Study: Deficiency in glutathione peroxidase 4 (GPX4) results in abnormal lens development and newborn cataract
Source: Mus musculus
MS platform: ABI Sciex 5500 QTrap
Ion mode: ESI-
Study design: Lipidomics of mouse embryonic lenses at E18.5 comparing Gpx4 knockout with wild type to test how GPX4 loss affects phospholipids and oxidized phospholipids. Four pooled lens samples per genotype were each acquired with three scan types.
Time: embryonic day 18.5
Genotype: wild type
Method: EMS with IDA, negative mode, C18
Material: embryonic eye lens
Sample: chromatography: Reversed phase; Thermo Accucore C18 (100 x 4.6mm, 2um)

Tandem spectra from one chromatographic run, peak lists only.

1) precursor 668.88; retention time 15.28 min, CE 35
TOP [50-100%]: 668.63
HIGH [20-50%]: 340.32 384.49 404.48 444.36 462.35 464.50 484.54 562.64 608.53 648.59
MID [5-20%]: 360.60 394.40 482.51 504.43 508.66 548.53 588.56

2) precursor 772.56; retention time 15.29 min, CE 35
TOP [50-100%]: 280.55 308.70 772.30
HIGH [20-50%]: 282.54
MID [5-20%]: 310.13 342.50 374.62 452.30 461.75 507.83 526.46 528.49 538.64 548.56 568.62 692.78 732.71 752.83

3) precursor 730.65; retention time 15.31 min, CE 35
TOP [50-100%]: 254.68 491.84 730.77
HIGH [20-50%]: 326.47 376.30 382.32 402.53 464.56 478.66 490.50 566.61 606.52 690.61 710.68
MID [5-20%]: 318.48 473.95 502.32 624.49

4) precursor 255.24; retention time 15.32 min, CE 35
TOP [50-100%]: 170.38 234.27
HIGH [20-50%]: 166.29 194.42 214.33
MID [5-20%]: 104.21 120.48 156.06 182.28 186.72 190.47 206.49 210.27 211.32 237.12
LOW [0-5%]: 142.24 174.15 188.62

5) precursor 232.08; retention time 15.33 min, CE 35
TOP [50-100%]: 185.35
MID [5-20%]: 116.11 129.37 173.52 191.38
LOW [0-5%]: 145.39 155.19 157.44 159.17 161.52 187.17 211.43

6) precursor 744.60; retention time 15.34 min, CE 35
TOP [50-100%]: 254.64 280.56
HIGH [20-50%]: 282.58 479.90 744.74
MID [5-20%]: 318.31 364.38 383.40 404.62 430.44 446.58 498.84 502.12 520.48 540.50 560.52 606.48 724.70

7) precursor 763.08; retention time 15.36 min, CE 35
TOP [50-100%]: 352.59 441.36 514.71 662.75 717.35
HIGH [20-50%]: 254.28 358.39 381.46 400.51 406.45 424.46 454.42 510.76 534.36 562.34 618.50 622.59 762.88

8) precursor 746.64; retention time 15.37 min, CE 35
TOP [50-100%]: 254.63 282.61 746.50
HIGH [20-50%]: 312.38 406.56 414.42 417.43 449.41 498.36 507.78 542.40 552.72 562.70 582.52 602.63
MID [5-20%]: 464.46 502.44 726.75

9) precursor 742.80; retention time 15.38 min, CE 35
TOP [50-100%]: 280.70 444.52 562.49 742.62
HIGH [20-50%]: 332.40 386.48 416.40 420.18 438.36 452.28 454.45 470.42 472.52 492.60 498.39 558.48 622.61 662.88

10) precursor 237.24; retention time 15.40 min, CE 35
TOP [50-100%]: 216.42
HIGH [20-50%]: 152.32 176.39
MID [5-20%]: 132.42 168.25 170.88 188.38 196.29 208.30 237.45
LOW [0-5%]: 124.22 128.22 148.12 170.15 172.39 192.24 194.52

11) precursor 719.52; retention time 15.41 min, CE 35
TOP [50-100%]: 254.59 719.51
HIGH [20-50%]: 152.27 255.47 639.68
MID [5-20%]: 333.81 346.38 387.47 396.72 414.35 445.35 447.21 461.73 480.75 635.64 658.68 659.68 678.99

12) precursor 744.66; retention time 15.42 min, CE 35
TOP [50-100%]: 280.66 744.62
HIGH [20-50%]: 254.60 438.24 448.37 479.94 500.52 544.60 704.83
MID [5-20%]: 304.70 330.64 364.46 388.39 398.36 428.16 432.47 458.40 520.56

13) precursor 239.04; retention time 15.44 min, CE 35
TOP [50-100%]: 154.35 194.52
HIGH [20-50%]: 170.36 178.28 196.39 198.45
MID [5-20%]: 110.35 132.66 134.40 153.27 155.00 168.36 174.09 174.72 178.76 190.56 218.17 218.86

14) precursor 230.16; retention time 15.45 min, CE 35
TOP [50-100%]: 144.47 161.31 209.58 230.37
HIGH [20-50%]: 141.87 169.08 189.60 190.10 210.40 211.20
MID [5-20%]: 103.28 127.23 141.41 145.36 167.57 181.40 186.58 187.46

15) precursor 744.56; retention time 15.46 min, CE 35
TOP [50-100%]: 254.62 280.71 744.49
HIGH [20-50%]: 255.60 307.08 338.52 342.61 383.40 450.41 461.76 479.75
MID [5-20%]: 418.41 477.75 480.48 490.57 500.37 562.41 664.62

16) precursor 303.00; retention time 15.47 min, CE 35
TOP [50-100%]: 196.36
HIGH [20-50%]: 154.29
MID [5-20%]: 238.36 256.51 282.36
LOW [0-5%]: 178.21 186.30 198.39 214.45 216.53 218.36 222.26 233.58 242.29

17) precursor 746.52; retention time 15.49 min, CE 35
TOP [50-100%]: 254.52 507.84 606.62 746.73
HIGH [20-50%]: 255.38 426.41 438.45 470.46 502.34 522.47 542.89 562.43 666.49 686.58 726.83
MID [5-20%]: 370.65 488.57 490.48

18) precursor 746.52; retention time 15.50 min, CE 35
TOP [50-100%]: 254.62 507.88
HIGH [20-50%]: 416.41 490.44 746.52
MID [5-20%]: 282.67 340.39 344.34 380.62 408.36 412.48 426.35 480.73 506.44 521.16 524.52 686.67 706.92

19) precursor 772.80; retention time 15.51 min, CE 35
TOP [50-100%]: 308.71 772.52
HIGH [20-50%]: 280.53 508.33 518.70 544.79 568.61 578.52 592.47 652.76 752.74
MID [5-20%]: 368.43 404.48 410.28 430.42 432.45 477.56 516.44

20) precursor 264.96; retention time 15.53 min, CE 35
TOP [50-100%]: 244.46
HIGH [20-50%]: 112.27 140.29 180.94 184.30 204.32 216.38 222.09 245.11 265.27
MID [5-20%]: 160.46 162.16 192.50 194.00 218.28 223.93 225.18 236.04

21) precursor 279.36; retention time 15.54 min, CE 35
TOP [50-100%]: 238.41 258.31 279.36
HIGH [20-50%]: 130.17 194.30 210.44 218.50 230.41
MID [5-20%]: 134.16 170.49 188.94 192.48 214.59 219.32 234.79 250.56 260.65 261.31

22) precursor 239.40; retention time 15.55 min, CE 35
TOP [50-100%]: 194.45
HIGH [20-50%]: 154.25
MID [5-20%]: 134.38 153.45 155.10 168.00 170.32 178.41 196.27 197.52 198.25 218.43 219.12 239.40
LOW [0-5%]: 108.24 122.48 181.40 190.26

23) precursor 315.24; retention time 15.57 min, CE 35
TOP [50-100%]: 170.24 210.46 254.60 270.50 274.31 294.18 315.56
HIGH [20-50%]: 160.23 162.36 182.60 186.28 214.08 226.55 228.38 230.49 246.52 266.43 268.57

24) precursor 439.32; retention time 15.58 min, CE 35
TOP [50-100%]: 318.43 378.39 398.52
HIGH [20-50%]: 330.52 338.49 358.46 418.40
MID [5-20%]: 232.43 266.42 297.61 302.64 304.36 308.76 310.53 314.31 328.54 334.49 372.40

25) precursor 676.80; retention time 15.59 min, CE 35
TOP [50-100%]: 442.53 676.74
HIGH [20-50%]: 194.28 300.14 314.62 338.42 351.37 368.48 444.56 450.39 452.39 504.42 512.51 576.53 596.65 616.55 636.68 656.59

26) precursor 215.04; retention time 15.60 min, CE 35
TOP [50-100%]: 154.28 156.44
HIGH [20-50%]: 155.19
MID [5-20%]: 128.42 136.29 166.34 194.22 196.63

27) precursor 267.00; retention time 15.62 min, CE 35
TOP [50-100%]: 226.47
HIGH [20-50%]: 116.43 178.58 182.22 198.26 206.35 216.35 218.52 222.48 238.30 246.26 267.25
MID [5-20%]: 134.55 154.39 162.36 164.12 166.47 202.32

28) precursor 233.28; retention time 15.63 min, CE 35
TOP [50-100%]: 172.41 186.46 212.47
HIGH [20-50%]: 156.59 168.40 189.13 192.40 204.25
MID [5-20%]: 116.19 164.47 185.07 193.24
LOW [0-5%]: 203.76

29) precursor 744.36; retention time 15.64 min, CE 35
TOP [50-100%]: 280.63
HIGH [20-50%]: 472.32 744.03
MID [5-20%]: 254.29 254.85 281.54 282.61 325.42 328.62 339.27 440.60 445.35 479.62 515.63 524.52 559.44 572.28 583.83

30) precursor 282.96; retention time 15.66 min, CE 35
TOP [50-100%]: 158.20 216.42 222.29 242.43 262.46
HIGH [20-50%]: 138.56 150.37 178.29 194.29 198.34 214.20 218.66
MID [5-20%]: 172.92 174.32 179.28 210.62 238.55 254.25

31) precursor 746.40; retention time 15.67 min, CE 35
TOP [50-100%]: 254.75
HIGH [20-50%]: 282.69 576.59 686.06 746.25
MID [5-20%]: 326.51 341.40 368.49 399.45 403.39 436.34 437.40 462.36 464.64 500.40 504.55 507.89 687.65

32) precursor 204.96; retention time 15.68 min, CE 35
TOP [50-100%]: 116.15 136.22 148.47 164.37 176.51 184.44
HIGH [20-50%]: 120.27 140.30
MID [5-20%]: 124.17 144.24 154.42 156.27 160.63

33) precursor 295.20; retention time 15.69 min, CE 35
TOP [50-100%]: 254.35 274.33
HIGH [20-50%]: 188.39 190.32 206.49 210.56 214.44 226.31 230.50 246.24 266.46
MID [5-20%]: 148.90 166.86 170.28 174.12 194.37 234.32
LOW [0-5%]: 148.37

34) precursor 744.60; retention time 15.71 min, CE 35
TOP [50-100%]: 280.45 744.57
HIGH [20-50%]: 474.36 479.58 500.70 624.64 658.56 664.58 724.74
MID [5-20%]: 332.19 374.52 450.72 464.48 490.44 492.42 530.40 560.61 613.68

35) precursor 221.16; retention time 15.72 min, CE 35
TOP [50-100%]: 136.27 154.43 176.39 180.24 200.37
HIGH [20-50%]: 132.24 160.45 172.42 192.37 221.49
MID [5-20%]: 116.53 131.08 134.44 152.33 155.04 156.51 162.33
LOW [0-5%]: 181.02

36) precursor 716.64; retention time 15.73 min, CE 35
TOP [50-100%]: 280.63 716.37
HIGH [20-50%]: 254.51 440.64 466.48 502.56 508.44
MID [5-20%]: 328.37 396.56 448.57 488.44 492.55 512.55 532.45 572.74 616.79 676.56 696.58

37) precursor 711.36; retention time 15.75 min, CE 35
TOP [50-100%]: 422.41 486.49 506.46 690.74
HIGH [20-50%]: 310.24 321.00 325.92 334.52 338.50 354.60 398.61 402.59 428.40 455.52 526.33 590.50 650.65 670.65

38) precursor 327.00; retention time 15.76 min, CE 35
TOP [50-100%]: 306.47
HIGH [20-50%]: 202.41 242.49 266.41 286.35
MID [5-20%]: 175.35 182.31 222.36 226.40 238.22 238.80 240.28 246.34 280.80 282.37 298.58
LOW [0-5%]: 162.12 298.15

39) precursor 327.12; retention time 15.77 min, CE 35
TOP [50-100%]: 242.52 306.41
HIGH [20-50%]: 266.33 286.40
MID [5-20%]: 160.81 172.89 182.25 194.33 198.45 202.45 214.44 222.35 224.58 226.59 238.63 240.49 246.44 262.07

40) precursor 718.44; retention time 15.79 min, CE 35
TOP [50-100%]: 254.56
HIGH [20-50%]: 718.17 718.72
MID [5-20%]: 226.40 336.21 442.27 446.55 448.55 474.55 479.75 481.68 483.74 514.40 534.59 549.72 574.75 678.78 698.83

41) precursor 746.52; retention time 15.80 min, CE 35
TOP [50-100%]: 254.63 746.77
HIGH [20-50%]: 282.62 326.88 462.42 522.59 606.52 646.57 706.79
MID [5-20%]: 328.47 330.36 368.47 501.37 502.64 562.58 582.59 626.54 726.62

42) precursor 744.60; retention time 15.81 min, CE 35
TOP [50-100%]: 254.65 280.72 479.89 744.61
HIGH [20-50%]: 518.82 664.66
MID [5-20%]: 332.64 361.32 416.34 420.54 422.40 540.49 544.67 560.64 604.66 644.64 684.64 724.78

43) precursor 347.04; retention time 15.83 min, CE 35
TOP [50-100%]: 240.38 326.47
HIGH [20-50%]: 198.40 306.46
MID [5-20%]: 154.27 154.78 172.52 196.19 199.34 238.49 246.47 266.47 282.25 286.39 300.60 302.48 307.67
LOW [0-5%]: 157.41

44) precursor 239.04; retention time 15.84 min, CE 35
TOP [50-100%]: 154.33 194.53
HIGH [20-50%]: 196.31 198.34 218.47
MID [5-20%]: 108.16 112.03 134.23 142.43 155.17 170.40 174.41 178.36 190.21 210.77 220.41 222.42
LOW [0-5%]: 166.52

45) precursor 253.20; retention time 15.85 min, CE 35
TOP [50-100%]: 204.44 208.44 232.46
HIGH [20-50%]: 148.59 212.50
MID [5-20%]: 116.41 144.24 160.76 166.34 168.36 180.43 190.42 194.46 206.60 224.33 233.19
LOW [0-5%]: 185.07 208.86

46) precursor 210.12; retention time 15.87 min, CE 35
TOP [50-100%]: 171.49 189.37
HIGH [20-50%]: 120.38 121.36 145.65 165.36 166.43 169.21 181.36 194.80
MID [5-20%]: 105.48 137.15 141.28 143.49 145.31 153.24 162.41 164.67

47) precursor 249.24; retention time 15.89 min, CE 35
TOP [50-100%]: 204.48 228.42
HIGH [20-50%]: 112.32 162.37 164.43 176.36 180.76 184.29 188.50 200.64 208.25 220.36
MID [5-20%]: 154.20 154.79 158.46 168.35 206.16 249.61

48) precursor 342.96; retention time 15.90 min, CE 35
TOP [50-100%]: 302.42 322.45
HIGH [20-50%]: 198.46 238.44 240.35 282.34
MID [5-20%]: 170.27 192.47 230.18 232.33 239.33 254.41 256.08 262.28 278.53 296.44 298.41 324.81

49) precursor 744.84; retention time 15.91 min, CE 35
TOP [50-100%]: 280.60 744.69
HIGH [20-50%]: 378.46 380.62 388.47 418.50 438.37 462.47 500.50 560.57 580.60 618.58 640.56 644.73 664.56 684.43 704.70 724.64

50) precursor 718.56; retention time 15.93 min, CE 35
TOP [50-100%]: 254.48 638.43 718.60
HIGH [20-50%]: 317.04 578.53 598.56 610.56 678.69
MID [5-20%]: 266.34 366.55 389.61 490.39 512.65 538.56 554.62 592.64 658.56 698.78

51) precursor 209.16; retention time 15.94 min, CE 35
TOP [50-100%]: 120.28 144.37 164.65 168.46 180.36 188.37
HIGH [20-50%]: 124.26 142.23 148.50
MID [5-20%]: 104.28 140.11 144.99 149.42 160.24 169.29 172.56
LOW [0-5%]: 140.91

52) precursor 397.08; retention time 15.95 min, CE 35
TOP [50-100%]: 356.45 376.50
HIGH [20-50%]: 316.43 336.39
MID [5-20%]: 128.36 222.21 232.41 240.33 250.58 306.26 306.73 308.37 310.58 328.52 332.42 351.70 358.49 378.29

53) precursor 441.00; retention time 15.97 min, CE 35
TOP [50-100%]: 316.48 360.48 380.39 400.45 420.49
HIGH [20-50%]: 260.57 320.47 336.40 340.43 356.30 376.46
MID [5-20%]: 184.30 254.94 304.32 332.27 352.42 354.54 422.42

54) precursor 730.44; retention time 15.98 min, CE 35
TOP [50-100%]: 254.65 364.56 491.86 730.17
HIGH [20-50%]: 310.20 425.13 440.44 442.66 478.45 506.43 540.60 566.71 630.59 649.62 670.70 690.77 710.55
MID [5-20%]: 418.41

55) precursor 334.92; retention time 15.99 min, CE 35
TOP [50-100%]: 314.42
HIGH [20-50%]: 274.38 294.39
MID [5-20%]: 182.40 190.32 202.32 210.25 228.41 230.32 232.39 234.25 246.37 250.30 254.29 266.40 267.23 306.34 316.40

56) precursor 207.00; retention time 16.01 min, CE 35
TOP [50-100%]: 162.36 166.36 178.34 186.52
HIGH [20-50%]: 102.51 118.20 122.40 138.00 140.39 142.41 158.42 162.98 167.09
MID [5-20%]: 121.25 138.53 146.03 158.95 179.54

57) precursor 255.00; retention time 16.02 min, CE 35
TOP [50-100%]: 142.18 170.27 186.39 194.30 214.36
HIGH [20-50%]: 164.16 166.41 176.33 178.33 190.24 206.43 208.52 210.80 234.56
MID [5-20%]: 132.59 150.09 234.18 236.19

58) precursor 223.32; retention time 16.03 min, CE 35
TOP [50-100%]: 182.51 202.36
HIGH [20-50%]: 116.38 158.32 178.42 194.47
MID [5-20%]: 134.20 138.26 150.45 154.38 155.39 156.31 160.40 162.43 174.43 179.02

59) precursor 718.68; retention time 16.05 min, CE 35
TOP [50-100%]: 254.65 718.65
HIGH [20-50%]: 413.63 424.28 474.45 494.40 678.75 698.73
MID [5-20%]: 364.38 388.56 464.45 473.95 514.47 554.49 578.58 618.59 638.56 658.73

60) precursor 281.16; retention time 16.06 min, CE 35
TOP [50-100%]: 220.44 240.43 260.40
HIGH [20-50%]: 196.24
MID [5-20%]: 134.28 156.22 164.91 176.29 176.97 180.72 186.43 197.18 198.26 212.40 218.30 232.56 236.43 262.14

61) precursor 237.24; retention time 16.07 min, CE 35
TOP [50-100%]: 216.40
HIGH [20-50%]: 132.35 196.45
MID [5-20%]: 104.18 124.30 146.28 152.32 172.41 176.35 188.31
LOW [0-5%]: 110.05 148.17 160.10 165.10 192.45 217.14

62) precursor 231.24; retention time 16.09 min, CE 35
TOP [50-100%]: 190.27 210.37
HIGH [20-50%]: 116.22 182.51
MID [5-20%]: 102.36 126.46 140.52 144.31 154.48 162.60 166.25 168.34 170.22 180.32 185.09 203.33
LOW [0-5%]: 126.17 181.80

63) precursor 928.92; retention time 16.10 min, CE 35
TOP [50-100%]: 526.65 700.39 788.78 928.64
HIGH [20-50%]: 316.59 350.28 354.43 424.55 432.42 509.36 530.43 600.68 602.49 644.64 658.21 694.68 728.70 908.80

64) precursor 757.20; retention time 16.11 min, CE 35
TOP [50-100%]: 452.39 472.49 492.60 504.46 676.67
HIGH [20-50%]: 318.45 342.38 354.50 356.28 432.30 490.61 502.76 510.40 512.55 576.71 608.50 612.68 656.63

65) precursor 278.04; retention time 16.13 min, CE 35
TOP [50-100%]: 161.77 193.46 217.46 257.27
HIGH [20-50%]: 145.30 151.23 189.45 191.55 197.41 213.29 219.81 229.68 237.21
MID [5-20%]: 153.36 185.15 207.33 210.39 259.77

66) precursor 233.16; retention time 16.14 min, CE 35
TOP [50-100%]: 116.32 186.39 192.44 204.36 212.39
MID [5-20%]: 128.28 164.80 205.00 214.26

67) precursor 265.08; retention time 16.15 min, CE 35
TOP [50-100%]: 244.31
HIGH [20-50%]: 160.28 178.50 216.42 224.15
MID [5-20%]: 112.27 140.28 156.43 184.27 198.38 204.57 220.62 246.39
LOW [0-5%]: 120.10

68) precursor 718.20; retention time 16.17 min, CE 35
TOP [50-100%]: 254.55 717.89
HIGH [20-50%]: 346.68 349.32 361.78 363.48 366.75 453.54 504.55 573.67 597.46 657.69 697.73
MID [5-20%]: 255.15 368.82 414.48 423.27 471.46

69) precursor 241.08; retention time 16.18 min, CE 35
TOP [50-100%]: 116.31 132.32 156.33 196.40 200.59 220.25
HIGH [20-50%]: 136.40 154.43 172.47 192.32 221.13
MID [5-20%]: 104.19 122.28 130.27 176.78 178.38 180.50 181.83

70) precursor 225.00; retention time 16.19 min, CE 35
TOP [50-100%]: 204.40
HIGH [20-50%]: 140.26 156.33 180.64
MID [5-20%]: 120.29 148.41 152.36 164.35 176.16 178.37 184.34 196.36 206.28
LOW [0-5%]: 128.22 136.06 138.40 160.34 205.23

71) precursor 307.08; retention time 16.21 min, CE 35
TOP [50-100%]: 266.42 286.44
HIGH [20-50%]: 146.64 194.40 200.22 202.45 238.23 246.37 260.26 307.36
MID [5-20%]: 116.43 156.33 162.28 182.32 192.16 222.44 226.35 278.31

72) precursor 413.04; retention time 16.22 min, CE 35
TOP [50-100%]: 332.39 352.45 372.43 392.43
HIGH [20-50%]: 308.34 312.39 328.40
MID [5-20%]: 176.60 256.48 260.28 288.33 304.50 306.38 316.38 324.39 326.43 364.37 366.39

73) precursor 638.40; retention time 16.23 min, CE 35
TOP [50-100%]: 324.70 338.23 342.48 558.55 578.65 638.63
HIGH [20-50%]: 314.27 369.38 370.34 374.53 414.44 490.69 498.48 514.71 537.66 538.35 592.10 618.55

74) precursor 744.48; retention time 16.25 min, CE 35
TOP [50-100%]: 254.60 280.78 744.38
HIGH [20-50%]: 461.45
MID [5-20%]: 282.50 406.21 418.34 456.43 470.45 480.35 490.43 492.63 494.60 518.64 596.62 620.78 624.55 664.59
